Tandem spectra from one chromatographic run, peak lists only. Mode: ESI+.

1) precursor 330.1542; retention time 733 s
(145.1044 12)
(186.0580 22)
(258.0977 2)
(330.1552 100)

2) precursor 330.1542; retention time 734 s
(123.1316 2)
(135.1022 2)
(137.0903 3)
(145.1606 9)
(149.1875 4)
(186.0587 100)
(186.8156 4)
(190.2322 3)
(204.0241 3)
(207.2037 13)
(208.1212 4)
(238.2341 9)
(246.2264 3)
(255.2824 5)
(258.1456 18)
(262.2316 5)
(270.1832 20)
(270.8130 3)
(272.0961 12)
(273.2447 8)
(294.1393 8)
(295.1617 2)
(311.3049 19)
(312.2873 31)
(313.3082 7)
(316.3314 2)

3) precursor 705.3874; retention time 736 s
(405.2062 100)
(405.9557 3)
(495.1641 19)
(649.2688 18)

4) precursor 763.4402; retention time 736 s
(323.1390 16)
(324.0730 10)
(377.1160 12)
(460.2585 24)
(462.3040 12)
(506.0089 11)
(553.2881 14)
(586.3400 9)
(635.5148 11)
(636.4932 27)
(643.2198 17)
(647.7240 21)
(678.5772 15)
(679.4307 17)
(691.4642 12)
(696.8470 18)
(703.6462 49)
(704.6580 41)
(705.3881 100)
(706.0706 24)
(707.3251 23)
(719.5066 17)
(727.5313 24)
(728.2033 16)
(734.4451 23)
(745.5261 47)
(746.5562 30)
(754.6213 10)

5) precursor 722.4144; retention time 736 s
(133.0860 100)
(184.0701 36)
(201.8892 28)
(247.2054 54)
(270.7976 23)
(291.2305 84)
(300.7985 26)
(304.2738 25)
(335.4121 35)
(379.7674 29)
(522.5303 24)
(624.2967 36)
(648.0229 26)

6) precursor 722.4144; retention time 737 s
(335.3163 2)
(663.9277 3)
(686.1266 3)
(704.4564 8)
(705.3253 100)

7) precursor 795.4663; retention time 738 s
(127.0152 11)
(131.1463 3)
(197.0573 4)
(227.0681 23)
(245.0931 8)
(281.2491 7)
(311.2578 41)
(401.2086 21)
(423.8927 3)
(437.2660 100)
(498.2241 3)
(527.2144 5)
(582.1915 3)
(611.4059 95)
(617.1326 4)
(696.0372 3)

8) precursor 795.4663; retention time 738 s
(437.1895 15)
(611.3655 17)
(737.2919 100)
(737.8992 3)

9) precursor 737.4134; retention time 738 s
(95.0853 3)
(127.0153 58)
(179.0470 2)
(189.0309 18)
(197.0575 6)
(211.2052 2)
(213.0528 2)
(227.0678 70)
(241.0623 7)
(245.0936 50)
(281.2471 32)
(301.1557 5)
(311.2579 100)
(345.1442 3)
(401.2084 58)
(437.2659 93)
(527.2126 3)
(611.4063 81)

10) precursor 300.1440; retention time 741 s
(156.1291 10)
(158.2085 7)
(168.0628 17)
(191.1526 4)
(200.0293 9)
(207.2487 7)
(232.0746 4)
(241.1396 23)
(242.1572 22)
(242.9306 5)
(244.2134 100)
(257.2012 17)
(265.2761 5)
(267.1797 9)
(268.2066 14)
(273.2512 10)
(282.0993 80)
(283.2162 89)

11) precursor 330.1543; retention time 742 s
(73.0178 6)
(130.9607 2)
(135.0920 3)
(171.1867 5)
(185.1158 4)
(186.0437 100)
(187.0531 7)
(200.0384 5)
(207.1791 22)
(213.2724 6)
(219.1766 8)
(237.2888 9)
(245.0050 6)
(255.2683 5)
(256.3114 8)
(258.1649 10)
(262.2086 4)
(269.1584 6)
(270.3326 22)
(272.3019 11)
(280.1227 5)
(284.2608 10)
(286.0889 5)
(295.2281 3)
(301.2114 3)
(311.2122 19)
(312.2580 40)
(313.2602 21)

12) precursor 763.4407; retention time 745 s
(413.3825 6)
(463.3543 32)
(495.0440 11)
(553.2156 39)
(578.1588 12)
(637.3677 8)
(643.2600 12)
(644.4509 8)
(646.3287 8)
(647.3747 16)
(673.5344 6)
(674.4016 7)
(677.6370 7)
(678.9149 6)
(695.2639 6)
(700.6301 5)
(703.3229 25)
(705.3602 100)
(707.3571 17)
(719.4312 12)
(720.5405 8)
(725.2159 6)
(727.1227 20)
(734.7611 6)
(743.6567 8)
(745.3641 48)
(746.3455 52)
(755.4039 9)

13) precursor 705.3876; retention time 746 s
(405.1855 100)
(405.8520 3)
(495.1436 19)
(649.3354 17)

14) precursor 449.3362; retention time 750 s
(141.1617 36)
(142.1289 15)
(169.0518 82)
(240.0496 7)
(289.2644 22)
(290.2387 42)
(291.2074 45)
(308.1078 15)
(309.1952 18)
(311.3232 6)
(329.1503 7)
(361.2829 8)
(389.2616 19)
(390.9637 32)
(392.1239 7)
(393.0366 10)
(407.8451 7)
(408.9362 8)
(411.9547 15)
(413.1985 29)
(414.0006 8)
(420.1791 10)
(431.3327 100)
(432.2423 25)
(433.1261 10)
(438.3757 11)
(440.2836 19)
(440.9499 8)

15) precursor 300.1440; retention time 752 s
(125.1391 7)
(137.1023 23)
(159.1854 7)
(164.0192 4)
(168.1320 3)
(180.1166 10)
(186.0132 11)
(190.1940 27)
(217.1217 36)
(218.1356 43)
(223.2190 33)
(233.0635 10)
(236.1680 3)
(238.0786 15)
(240.0286 15)
(241.0995 29)
(242.9273 7)
(258.1775 16)
(263.9553 7)
(265.0586 7)
(281.1821 8)
(282.1868 100)
(283.2266 92)

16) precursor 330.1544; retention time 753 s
(73.0492 1)
(130.1140 2)
(145.1667 14)
(182.1677 1)
(183.0304 2)
(186.0121 30)
(186.9627 2)
(207.0120 3)
(237.2262 3)
(238.2122 1)
(253.9023 2)
(255.2452 4)
(256.1639 3)
(257.2879 2)
(258.1142 4)
(263.2727 1)
(272.1718 2)
(273.0936 2)
(274.1256 1)
(284.1679 2)
(287.3399 1)
(288.3378 2)
(294.0638 1)
(296.7548 2)
(311.2481 12)
(312.2725 13)
(313.1243 7)
(330.1519 100)

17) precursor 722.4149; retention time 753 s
(133.0859 58)
(165.0903 10)
(168.8157 7)
(193.8110 10)
(195.0416 50)
(201.9344 7)
(240.9604 7)
(247.2052 34)
(291.2319 51)
(327.7974 8)
(339.3010 7)
(376.8494 10)
(399.3342 8)
(405.2402 100)
(439.1282 42)
(495.1894 43)
(594.9675 7)
(633.2176 7)
(694.1743 8)

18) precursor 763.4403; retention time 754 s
(195.0416 19)
(199.8775 4)
(349.1154 4)
(397.9142 4)
(405.2399 100)
(439.1288 31)
(445.8715 4)
(495.1915 39)
(534.9761 4)
(705.3939 5)
(763.4357 14)

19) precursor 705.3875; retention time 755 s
(405.2061 100)
(405.8225 2)
(495.1216 18)
(649.2459 17)

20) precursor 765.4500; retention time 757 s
(103.9381 20)
(107.0772 20)
(129.0952 20)
(195.0376 32)
(210.1119 22)
(271.7328 19)
(360.1100 22)
(405.2451 50)
(406.2443 100)
(409.7720 20)
(409.8044 18)
(415.4446 23)
(495.1954 23)
(496.1961 27)
(497.1938 33)
(544.0890 23)
(569.7797 23)
(630.4088 22)
(630.9960 25)
(721.4438 22)
(750.5743 18)
(750.7423 22)

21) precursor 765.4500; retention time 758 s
(705.3843 13)
(706.3915 52)
(707.3841 100)
(747.5130 4)

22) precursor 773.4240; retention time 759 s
(173.9486 2)
(184.0732 15)
(195.0416 34)
(198.0463 2)
(311.7065 2)
(344.7691 2)
(356.3615 2)
(405.2394 100)
(439.1273 40)
(495.1907 40)
(705.3953 4)

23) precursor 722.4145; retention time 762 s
(133.0855 27)
(172.7911 11)
(195.0412 34)
(202.7697 11)
(208.2573 10)
(221.1363 12)
(291.2292 25)
(302.0943 13)
(396.8383 12)
(405.2394 100)
(439.1283 25)
(495.1884 33)
(524.2771 14)
(525.2240 11)
(614.4817 12)

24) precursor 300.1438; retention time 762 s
(89.9847 5)
(127.0995 8)
(168.1071 33)
(178.2168 8)
(185.0789 3)
(188.1628 4)
(190.1561 7)
(205.0547 16)
(206.0882 7)
(209.9875 3)
(225.1321 8)
(240.1140 34)
(240.8904 16)
(242.1185 12)
(243.1831 2)
(244.1909 6)
(256.2539 7)
(264.1805 29)
(272.3390 11)
(282.2466 52)
(283.1799 100)

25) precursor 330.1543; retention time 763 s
(73.0920 5)
(121.1059 3)
(130.0919 5)
(130.9888 4)
(145.1636 33)
(168.1700 3)
(186.0452 100)
(207.1839 14)
(220.2553 3)
(227.2579 7)
(237.0609 4)
(238.2372 12)
(242.2108 4)
(253.0981 7)
(256.2313 8)
(258.1593 27)
(261.2637 3)
(269.2301 12)
(270.1026 46)
(272.2357 9)
(273.1895 5)
(288.1069 3)
(294.0717 8)
(295.3248 3)
(310.6760 4)
(311.3671 30)
(312.3398 36)
(313.1961 29)

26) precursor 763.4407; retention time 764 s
(91.9378 4)
(103.0939 4)
(195.0407 8)
(259.1375 4)
(350.4160 3)
(405.2395 46)
(406.7073 4)
(439.1284 11)
(477.0373 3)
(495.1903 21)
(528.0061 4)
(549.5603 4)
(568.6420 4)
(632.6940 3)
(763.4374 100)

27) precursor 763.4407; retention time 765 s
(405.2859 3)
(637.5282 2)
(703.2843 4)
(705.3773 100)
(745.1826 2)
(746.3411 3)

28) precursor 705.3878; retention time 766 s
(405.2208 100)
(439.1893 2)
(495.1451 18)
(579.3505 3)
(649.3209 17)

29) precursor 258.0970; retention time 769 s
(81.0379 6)
(88.0978 6)
(89.0358 10)
(117.0327 28)
(135.1380 16)
(143.0348 9)
(146.8936 8)
(152.0313 28)
(158.9971 11)
(168.1956 6)
(181.1031 11)
(183.0314 17)
(187.2292 16)
(190.1035 15)
(196.9418 7)
(197.9883 22)
(198.9600 38)
(201.1545 30)
(212.8231 11)
(220.1121 11)
(223.2090 47)
(227.8733 9)
(230.1811 21)
(234.9517 10)
(238.1587 7)
(239.1152 12)
(240.1505 73)
(241.2558 100)

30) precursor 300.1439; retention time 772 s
(93.1180 9)
(135.1210 10)
(177.0140 11)
(202.2347 11)
(216.1696 10)
(225.1703 4)
(226.2881 8)
(227.1830 3)
(229.0975 18)
(238.1884 8)
(240.1306 13)
(242.1761 9)
(258.9746 4)
(264.1747 16)
(265.1019 10)
(274.1201 6)
(282.0891 52)
(283.2744 100)

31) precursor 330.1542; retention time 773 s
(95.0884 3)
(127.1092 3)
(136.1290 3)
(145.1386 21)
(158.0662 4)
(162.0075 3)
(186.0528 100)
(196.1147 3)
(207.1690 15)
(214.1360 4)
(237.2438 14)
(246.2879 3)
(252.1655 3)
(255.1900 7)
(256.0880 6)
(258.0289 25)
(268.2326 33)
(269.3167 14)
(270.2305 38)
(272.2350 8)
(274.0933 3)
(288.7769 5)
(293.2093 3)
(294.2070 14)
(311.2005 27)
(312.1784 28)
(313.1959 19)
(327.1838 3)

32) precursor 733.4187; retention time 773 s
(147.1171 2)
(179.0470 3)
(181.0262 14)
(195.0419 3)
(283.1095 4)
(313.1201 26)
(369.1827 28)
(370.1860 2)
(383.0660 2)
(419.2563 26)
(420.2597 2)
(439.1285 71)
(440.1323 5)
(495.1912 70)
(496.1937 7)
(551.3505 4)
(607.4122 100)
(608.4163 17)

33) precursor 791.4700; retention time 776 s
(345.2650 28)
(355.1660 7)
(370.0590 8)
(505.5453 10)
(547.5141 9)
(553.2126 24)
(591.3818 10)
(599.4645 10)
(606.5201 17)
(611.1491 12)
(674.1292 11)
(675.1304 16)
(693.6105 8)
(701.5873 13)
(706.1120 9)
(711.3621 10)
(731.2681 24)
(733.2836 100)
(734.5864 10)
(735.3563 14)
(748.8657 10)
(753.3325 9)
(755.2444 44)
(773.1982 66)
(774.5065 76)
(782.2153 11)
(783.1042 16)
(787.2316 11)

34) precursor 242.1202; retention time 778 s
(99.9868 5)
(106.1027 4)
(107.0688 5)
(135.1810 3)
(154.0489 4)
(165.0208 5)
(170.1846 3)
(178.1692 5)
(179.0210 4)
(182.1295 100)
(183.1293 19)
(184.2007 8)
(186.1106 7)
(196.1133 27)
(198.1478 4)
(200.0533 18)
(206.1245 6)
(224.1685 41)
(225.1708 16)

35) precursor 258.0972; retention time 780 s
(80.9938 5)
(95.1027 3)
(97.0067 6)
(102.0500 3)
(112.9987 4)
(127.0349 15)
(152.0968 8)
(174.0280 14)
(182.0884 7)
(184.1298 4)
(194.9362 9)
(198.0239 73)
(205.0912 7)
(219.1709 6)
(219.9679 2)
(240.0959 53)
(241.0665 100)

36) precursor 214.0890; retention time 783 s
(72.0902 35)
(83.0559 20)
(109.1149 14)
(109.9993 19)
(115.9424 6)
(123.0609 24)
(128.0934 18)
(131.1400 14)
(137.1622 5)
(141.1078 38)
(155.0969 48)
(158.1990 89)
(164.0887 20)
(168.1028 9)
(171.1782 14)
(172.1593 46)
(173.1554 31)
(179.2005 14)
(195.1976 39)
(196.1762 92)
(197.1503 100)

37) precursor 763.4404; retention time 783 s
(98.0046 3)
(112.1216 3)
(247.1171 2)
(313.1201 7)
(369.1823 7)
(388.9619 3)
(389.2967 3)
(391.2261 6)
(439.1280 39)
(495.1899 71)
(516.4742 2)
(523.2944 3)
(579.3815 100)
(685.3917 3)
(705.3885 7)
(713.6967 3)
(763.4357 20)

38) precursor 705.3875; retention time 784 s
(147.1170 2)
(179.0468 2)
(181.0261 11)
(195.0417 2)
(283.1094 4)
(313.1200 22)
(369.1827 24)
(383.0659 2)
(391.2245 25)
(439.1284 62)
(495.1912 64)
(523.3188 4)
(579.3813 100)

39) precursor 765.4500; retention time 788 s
(705.3914 8)
(706.3569 48)
(707.3530 100)
(747.4819 2)

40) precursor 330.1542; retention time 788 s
(145.1042 12)
(186.0579 20)
(258.0974 2)
(330.1550 100)

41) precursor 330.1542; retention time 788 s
(79.0685 4)
(101.1328 4)
(130.0702 3)
(145.1647 23)
(158.1899 3)
(159.1263 5)
(171.1137 4)
(178.1393 4)
(182.1744 4)
(186.0704 100)
(213.0722 5)
(215.1839 4)
(219.0052 3)
(229.1656 8)
(244.1657 4)
(253.9987 5)
(256.2327 6)
(258.1609 11)
(260.0615 3)
(265.9887 4)
(269.3105 11)
(270.1797 36)
(270.9328 6)
(272.2501 17)
(285.7580 3)
(311.3224 13)
(312.3357 33)
(313.2928 11)

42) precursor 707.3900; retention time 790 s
(181.0260 12)
(313.1196 10)
(314.1233 14)
(315.1255 6)
(369.1818 9)
(370.1855 13)
(371.1881 10)
(391.2234 7)
(392.2275 13)
(393.2287 8)
(439.1279 18)
(440.1310 33)
(441.1335 25)
(495.1898 13)
(496.1936 31)
(497.1964 34)
(579.3783 13)
(580.3827 19)
(581.3868 100)
(707.3853 10)

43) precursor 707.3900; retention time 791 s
(439.0978 4)
(440.1097 5)
(441.1334 4)
(495.1507 8)
(496.1712 18)
(497.1785 14)
(579.4083 14)
(580.4216 58)
(581.3637 100)
(582.0226 2)
(650.3576 3)
(651.3102 5)

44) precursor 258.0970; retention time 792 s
(73.0154 3)
(80.9257 3)
(101.1050 5)
(104.0741 3)
(109.1488 9)
(110.0144 3)
(131.0942 6)
(155.0733 5)
(157.0301 3)
(158.1300 3)
(162.1744 9)
(168.0199 8)
(172.1527 3)
(180.1562 7)
(198.1039 27)
(199.1223 23)
(200.8996 14)
(202.0214 5)
(212.1234 21)
(213.1685 3)
(216.9743 7)
(222.2467 8)
(223.1398 9)
(226.7389 2)
(230.2746 16)
(237.8960 6)
(240.0649 100)
(241.1566 44)

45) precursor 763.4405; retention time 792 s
(157.9464 5)
(241.1144 4)
(261.8198 5)
(313.1190 6)
(329.3288 5)
(334.8471 5)
(369.1781 5)
(439.1286 30)
(444.7462 4)
(466.8924 4)
(494.3296 5)
(495.1905 61)
(543.7253 4)
(579.3810 100)
(705.3938 13)
(760.7855 5)
(763.4389 60)

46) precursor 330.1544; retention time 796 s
(73.0849 5)
(130.1190 6)
(145.0285 21)
(186.0087 100)
(193.1797 3)
(207.1897 8)
(215.1000 5)
(219.2604 4)
(227.2551 5)
(237.2798 5)
(238.2401 8)
(246.1892 3)
(256.2784 10)
(258.1059 16)
(261.1062 2)
(264.2970 3)
(268.2359 22)
(270.2269 23)
(272.2213 13)
(273.2789 8)
(274.2565 3)
(287.1176 3)
(287.9269 3)
(288.9777 3)
(294.0104 11)
(311.2303 15)
(312.1593 25)
(313.2629 13)

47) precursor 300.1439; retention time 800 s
(93.0963 23)
(114.1180 4)
(132.9849 4)
(141.1232 5)
(168.1914 4)
(169.1212 9)
(185.0737 6)
(186.1160 7)
(200.2052 41)
(210.1649 8)
(232.1556 30)
(240.0486 63)
(241.7933 42)
(243.0226 7)
(245.2738 7)
(253.2789 5)
(258.1986 68)
(261.8800 24)
(270.1076 23)
(271.1520 32)
(281.8232 48)
(283.1015 100)

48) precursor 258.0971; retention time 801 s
(81.0970 5)
(89.0992 2)
(125.1204 2)
(149.0469 5)
(156.1227 5)
(168.1894 3)
(181.2322 8)
(182.9853 6)
(190.1066 6)
(197.2007 7)
(198.0864 7)
(199.1360 3)
(199.8513 22)
(200.8577 3)
(213.9426 8)
(219.9269 4)
(223.2199 12)
(229.2020 8)
(240.0192 100)
(241.0812 56)

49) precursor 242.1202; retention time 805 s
(106.0855 7)
(107.1246 6)
(121.1617 10)
(121.9202 8)
(133.9692 3)
(168.1822 10)
(174.0412 18)
(181.1907 7)
(182.1166 93)
(183.0659 42)
(184.1796 10)
(197.0902 14)
(199.2151 16)
(200.1701 17)
(207.0015 15)
(210.1959 20)
(214.2616 16)
(223.2058 17)
(224.1303 67)
(225.2407 100)

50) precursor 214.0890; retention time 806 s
(69.0995 5)
(73.0985 10)
(81.0572 8)
(87.1141 20)
(116.0759 6)
(128.1443 7)
(129.1126 5)
(138.1802 13)
(141.1766 28)
(149.0717 18)
(151.0962 14)
(152.0440 19)
(154.0754 13)
(155.1950 20)
(156.1676 11)
(157.0254 29)
(158.0231 30)
(161.0991 6)
(168.1880 15)
(171.0568 10)
(173.0039 42)
(186.1165 15)
(194.9425 12)
(196.2348 100)
(197.2125 35)

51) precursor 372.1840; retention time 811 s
(129.1579 9)
(147.0312 28)
(162.1854 14)
(186.0894 98)
(187.1260 33)
(242.0174 15)
(250.8944 12)
(257.0359 15)
(259.0557 33)
(260.2114 55)
(268.8611 17)
(283.1469 50)
(284.1675 9)
(300.1956 24)
(304.0437 12)
(309.2366 12)
(311.3575 23)
(312.3197 49)
(314.8279 27)
(319.0658 19)
(328.3625 10)
(330.3710 26)
(336.2990 26)
(337.2566 23)
(344.2328 15)
(354.3269 100)
(355.2147 86)
(356.1280 38)

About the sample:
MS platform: LTQ Velos ETD
Study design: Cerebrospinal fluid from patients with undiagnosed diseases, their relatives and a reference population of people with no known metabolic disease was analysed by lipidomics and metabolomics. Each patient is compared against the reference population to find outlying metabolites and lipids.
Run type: pooled QC
Method: LC-MS/MS lipidomics, positive mode
Dataset: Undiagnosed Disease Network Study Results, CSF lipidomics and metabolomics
